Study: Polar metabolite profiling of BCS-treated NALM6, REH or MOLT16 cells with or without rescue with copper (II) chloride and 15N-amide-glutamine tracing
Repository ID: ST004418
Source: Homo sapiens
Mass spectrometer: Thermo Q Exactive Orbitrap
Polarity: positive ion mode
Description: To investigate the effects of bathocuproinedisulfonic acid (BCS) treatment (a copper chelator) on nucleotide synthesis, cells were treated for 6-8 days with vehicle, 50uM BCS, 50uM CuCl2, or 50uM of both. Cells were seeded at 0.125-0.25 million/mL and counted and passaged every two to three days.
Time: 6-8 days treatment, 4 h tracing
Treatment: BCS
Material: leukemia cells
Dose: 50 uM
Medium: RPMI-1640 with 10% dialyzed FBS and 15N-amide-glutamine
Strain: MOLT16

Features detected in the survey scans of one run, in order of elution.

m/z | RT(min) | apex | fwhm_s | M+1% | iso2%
74.024 | 10.17 | 5.2e5 | 19 | - | -
405.008 | 10.17 | 3.1e5 | 13 | - | -
663.452 | 10.17 | 1.5e5 | 28 | - | -
178.123 | 10.17 | 1.1e5 | 13 | - | -
121.069 | 10.19 | 3.5e5 | 22 | - | -
276.118 | 10.19 | 3.3e5 | 15 | - | -
652.051 | 10.19 | 3.2e5 | 16 | - | -
422.035 | 10.19 | 2.6e5 | 12 | - | -
192.087 | 10.19 | 2.0e5 | 28 | - | -
253.066 | 10.19 | 1.8e5 | 13 | - | -
461.358 | 10.19 | 1.7e5 | 35 | - | -
198.149 | 10.19 | 1.5e5 | 26 | - | -
276.195 | 10.19 | 1.4e5 | 34 | - | -
429.123 | 10.19 | 1.4e5 | 29 | - | -
189.087 | 10.19 | 1.1e5 | 13 | - | -
275.075 | 10.19 | 1.0e5 | 16 | - | -
615.151 | 10.22 | 3.5e5 | 16 | 39 | -
365.117 | 10.22 | 2.7e5 | 37 | - | -
431.092 | 10.24 | 8.0e5 | 20 | 18 | -
166.061 | 10.24 | 6.0e5 | 16 | - | -
429.058 | 10.24 | 5.5e5 | 16 | - | -
487.140 | 10.24 | 5.1e5 | 19 | - | -
384.093 | 10.24 | 4.8e5 | 17 | - | -
166.085 | 10.24 | 2.8e5 | 16 | - | -
341.096 | 10.24 | 2.8e5 | 23 | - | -
126.055 | 10.24 | 2.6e5 | 20 | - | -
352.099 | 10.24 | 2.5e5 | 13 | - | -
347.107 | 10.24 | 1.6e5 | 15 | - | -
320.060 | 10.27 | 9.3e5 | 28 | - | -
277.115 | 10.27 | 5.3e5 | 15 | - | -
460.074 | 10.27 | 4.4e5 | 33 | - | -
254.086 | 10.27 | 3.9e5 | 13 | - | -
287.086 | 10.27 | 3.7e5 | 22 | - | -
415.079 | 10.27 | 3.3e5 | 31 | - | -
235.056 | 10.27 | 3.3e5 | 20 | - | -
197.045 | 10.27 | 2.7e5 | 19 | - | -
463.119 | 10.27 | 2.6e5 | 10 | - | -
168.066 | 10.27 | 2.6e5 | 22 | - | -
403.097 | 10.27 | 2.5e5 | 23 | - | -
760.578 | 10.27 | 2.1e5 | 71 | - | -
